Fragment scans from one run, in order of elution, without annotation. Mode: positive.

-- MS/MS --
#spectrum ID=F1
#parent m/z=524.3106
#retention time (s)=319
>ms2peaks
381.255,100|373.229,13|357.195,62|331.130,14|313.134,13|305.123,18|287.112,15|263.114,13
245.110,14|221.103,12|211.128,87|203.022,19|191.025,16|177.012,14|171.140,27|169.039,14
153.129,40|85.029,24

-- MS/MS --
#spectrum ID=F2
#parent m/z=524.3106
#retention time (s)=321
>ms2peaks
410.172,11|381.260,100|357.193,86|287.130,12|270.190,12|245.102,16|221.109,13|211.128,35
203.021,10|199.171,10|187.051,9|182.998,10|171.131,11|164.087,10|158.996,9|153.132,43
149.010,9|87.045,10

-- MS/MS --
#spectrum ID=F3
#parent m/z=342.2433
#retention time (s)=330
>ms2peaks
342.242,100|340.233,11|215.113,8|209.097,7|200.099,7|198.099,10|189.073,7|188.068,9
186.089,7|184.076,20|183.109,9|176.070,10|175.071,12|172.072,9|162.051,22|159.065,12
156.988,7|132.047,8

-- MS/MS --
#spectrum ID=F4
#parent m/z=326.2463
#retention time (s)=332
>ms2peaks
326.248,100|324.232,21|271.123,11|270.252,9|239.129,8|191.034,8|190.030,28|185.086,15
184.077,44|172.044,21|171.050,8|169.080,9|160.075,9|159.068,17|146.026,8|135.000,9
120.039,10|107.022,10

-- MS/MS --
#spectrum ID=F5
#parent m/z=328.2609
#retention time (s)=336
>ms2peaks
328.263,100|326.374,10|326.246,82|326.085,3|300.831,3|272.121,3|230.108,4|198.092,6
188.076,4|186.092,4|185.086,24|184.078,25|172.075,30|168.082,9|160.078,8|159.071,20
145.045,3|135.000,3

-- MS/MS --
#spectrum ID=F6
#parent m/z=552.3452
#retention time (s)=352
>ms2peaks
410.288,11|409.293,100|385.214,23|376.192,8|357.188,86|342.142,8|340.324,35|333.165,11
305.121,13|283.262,16|245.030,8|239.164,13|211.132,66|201.007,13|187.058,13|153.129,21
135.124,11|85.029,11

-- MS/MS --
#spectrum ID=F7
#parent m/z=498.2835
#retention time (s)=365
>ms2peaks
442.220,9|441.201,7|428.020,6|398.303,6|277.164,6|276.158,100|260.169,10|233.114,6
217.108,6|202.080,6|192.061,10|191.061,30|188.067,8|181.122,38|174.051,6|146.060,7
127.070,7|105.066,6

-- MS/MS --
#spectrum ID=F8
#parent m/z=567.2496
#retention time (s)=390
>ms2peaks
567.253,66|535.394,8|533.758,8|533.596,10|528.440,7|339.077,12|314.176,10|308.161,9
295.070,40|294.065,100|276.163,8|268.025,7|265.069,7|262.182,9|197.090,7|175.075,8
169.047,7|84.074,10

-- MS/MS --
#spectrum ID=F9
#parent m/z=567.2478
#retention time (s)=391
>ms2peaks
567.253,20|516.074,3|350.141,4|341.076,5|339.081,3|327.039,4|296.063,5|295.063,11
294.059,100|286.161,3|283.052,4|270.185,3|267.017,3|266.052,3|191.017,3|175.067,3
160.062,4|123.078,4

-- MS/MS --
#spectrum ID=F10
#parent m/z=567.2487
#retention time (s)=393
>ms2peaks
567.251,36|527.417,4|523.262,5|347.285,4|339.082,7|332.259,6|324.049,4|309.315,5
295.069,15|294.064,100|274.091,4|266.071,7|265.253,9|249.068,4|228.073,4|172.094,4
149.127,5|109.103,4

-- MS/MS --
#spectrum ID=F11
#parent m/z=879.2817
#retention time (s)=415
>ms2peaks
475.101,4|474.106,9|473.101,46|472.109,24|471.105,100|286.032,7|270.025,3|173.119,2
172.116,28|128.145,2|116.055,12

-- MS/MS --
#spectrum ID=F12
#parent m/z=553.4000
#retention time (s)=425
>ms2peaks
551.627,76|551.366,14|550.628,100|512.378,11|381.260,11|337.963,12|313.176,44|300.156,10
296.326,23|287.180,11|286.174,11|274.143,10|265.131,17|260.168,11|249.248,11|229.161,11
183.066,14|149.134,10

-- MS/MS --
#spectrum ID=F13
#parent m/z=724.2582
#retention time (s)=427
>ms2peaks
722.369,5|721.355,5|686.231,8|685.224,50|684.234,29|683.229,100|669.206,8|668.187,6
667.198,12|627.165,7|494.143,5|417.101,10|415.107,4|403.119,4|361.040,8|359.043,7
333.029,5|279.120,6

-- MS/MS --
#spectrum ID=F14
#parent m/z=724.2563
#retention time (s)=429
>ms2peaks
722.348,10|686.234,8|685.227,53|684.224,26|683.230,100|668.205,10|667.184,10|627.181,9
618.884,9|549.210,10|435.110,9|417.108,17|399.079,15|386.096,7|346.131,7|333.031,8
260.162,9|85.099,9

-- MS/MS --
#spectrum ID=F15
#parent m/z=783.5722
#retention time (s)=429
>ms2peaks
750.355,2|516.462,2|415.270,3|414.267,11|413.263,76|395.307,4|394.299,21|393.294,100
393.153,2|392.278,3|391.282,5|302.155,4|301.140,6|281.176,4|241.004,2|189.012,3

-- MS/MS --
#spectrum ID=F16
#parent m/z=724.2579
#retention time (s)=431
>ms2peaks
686.232,13|685.224,56|684.235,42|683.232,100|669.185,7|668.219,5|667.199,13|627.161,5
613.143,4|437.079,4|433.120,5|415.103,6|399.073,4|361.045,5|359.047,6|333.037,6
287.105,4|241.196,5

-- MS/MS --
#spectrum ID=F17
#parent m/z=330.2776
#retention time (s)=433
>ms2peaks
330.279,100|328.261,4|315.258,10|314.252,10|301.218,4|300.234,7|273.209,3|246.178,3
245.179,6|244.162,3|231.153,3|230.153,3|219.170,4|214.122,3|207.037,4|174.047,4
172.073,3|121.099,3

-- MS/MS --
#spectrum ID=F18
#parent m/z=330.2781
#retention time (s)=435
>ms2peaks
330.283,100|328.355,6|315.241,8|314.251,18|299.209,8|297.206,6|256.170,7|255.211,7
244.183,6|240.276,13|229.152,8|200.081,7|190.032,8|186.055,6|169.097,9|159.072,10
151.142,9

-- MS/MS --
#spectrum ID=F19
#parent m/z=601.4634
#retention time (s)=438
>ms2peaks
601.466,100|599.531,5|599.312,7|536.340,5|520.414,4|394.308,6|371.240,4|352.675,6
348.926,5|341.230,5|319.134,4|313.172,4|288.978,4|260.164,15|259.137,4|244.173,5
200.108,4|191.061,5

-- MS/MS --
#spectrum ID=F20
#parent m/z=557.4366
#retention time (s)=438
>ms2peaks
557.438,100|555.445,5|554.871,3|554.375,4|537.527,4|397.339,3|384.248,5|360.257,4
330.090,5|302.183,5|301.181,4|289.205,5|288.196,17|286.189,4|262.193,3|174.056,5
162.133,3|122.105,5

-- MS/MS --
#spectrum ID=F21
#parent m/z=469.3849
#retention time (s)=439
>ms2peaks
469.385,100|467.354,2|466.307,1|454.273,2|429.307,1|427.271,1|398.801,1|369.360,1
368.363,2|337.250,1|296.250,1|288.035,1|286.048,1|268.025,1|172.115,10|171.125,1
116.052,2|102.095,1

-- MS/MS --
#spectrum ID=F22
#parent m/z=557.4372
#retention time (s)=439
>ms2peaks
557.444,100|555.473,8|554.389,5|540.510,5|499.328,5|350.201,6|327.258,5|321.243,4
303.268,5|301.296,4|288.198,33|274.154,4|258.152,4|257.180,5|236.093,6|177.164,7
89.037,6|87.039,4

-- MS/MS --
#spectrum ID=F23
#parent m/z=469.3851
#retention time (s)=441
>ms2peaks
469.386,100|467.337,3|453.349,2|450.436,2|439.338,2|427.323,2|414.352,2|411.321,2
291.192,3|286.031,2|284.000,2|261.110,2|230.195,2|227.188,2|219.170,2|205.007,2
172.115,12|109.102,2

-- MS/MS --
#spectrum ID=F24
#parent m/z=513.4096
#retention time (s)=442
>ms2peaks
513.410,100|511.396,14|510.514,11|471.109,9|470.473,9|470.376,9|375.167,11|345.351,10
313.205,9|312.135,8|276.163,12|269.132,11|245.239,8|242.148,10|186.106,8|173.115,10
172.116,16|143.056,11

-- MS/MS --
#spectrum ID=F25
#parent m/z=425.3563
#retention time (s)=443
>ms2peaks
425.354,19|423.326,100|409.293,2|408.289,7|407.293,9|377.256,2

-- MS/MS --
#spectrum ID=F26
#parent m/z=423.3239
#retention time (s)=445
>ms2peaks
423.325,100|421.365,3|421.238,9|408.287,4|407.302,7|376.320,3|366.304,6|356.309,4
350.366,4|332.279,3|321.139,15|221.051,3|215.177,4|196.079,4|190.153,4|146.978,4

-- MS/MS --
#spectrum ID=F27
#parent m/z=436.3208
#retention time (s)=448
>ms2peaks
436.321,100|434.347,3|433.337,4|421.297,4|420.288,7|419.361,4|407.266,7|406.281,6
391.438,5|380.267,6|351.214,3|338.326,4|324.208,3|314.198,4|280.309,4|226.947,4
105.072,5|95.084,4

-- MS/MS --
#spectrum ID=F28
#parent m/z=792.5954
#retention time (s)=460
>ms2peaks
788.615,5|608.384,5|261.181,5|254.070,5|219.169,4|131.162,14|130.160,86|130.109,5
129.104,100|125.094,3|124.091,6

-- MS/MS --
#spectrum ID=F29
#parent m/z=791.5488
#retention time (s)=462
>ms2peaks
747.478,5|686.426,8|663.452,5|551.320,7|439.209,6|130.160,68|130.105,12|129.103,100
124.084,13

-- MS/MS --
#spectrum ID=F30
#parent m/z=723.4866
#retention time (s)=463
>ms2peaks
686.437,12|685.434,100|664.447,2|663.442,3|609.429,2|608.394,5|607.388,9|552.321,4
551.322,15|497.256,2|496.266,3|495.263,19|440.216,3|439.201,9|384.145,2|383.135,3
327.072,2

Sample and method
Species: Pseudomonas aeruginosa
Mass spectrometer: microTOF LC
Extract: ethyl acetate/methanol
Strain: PA14
Genotype: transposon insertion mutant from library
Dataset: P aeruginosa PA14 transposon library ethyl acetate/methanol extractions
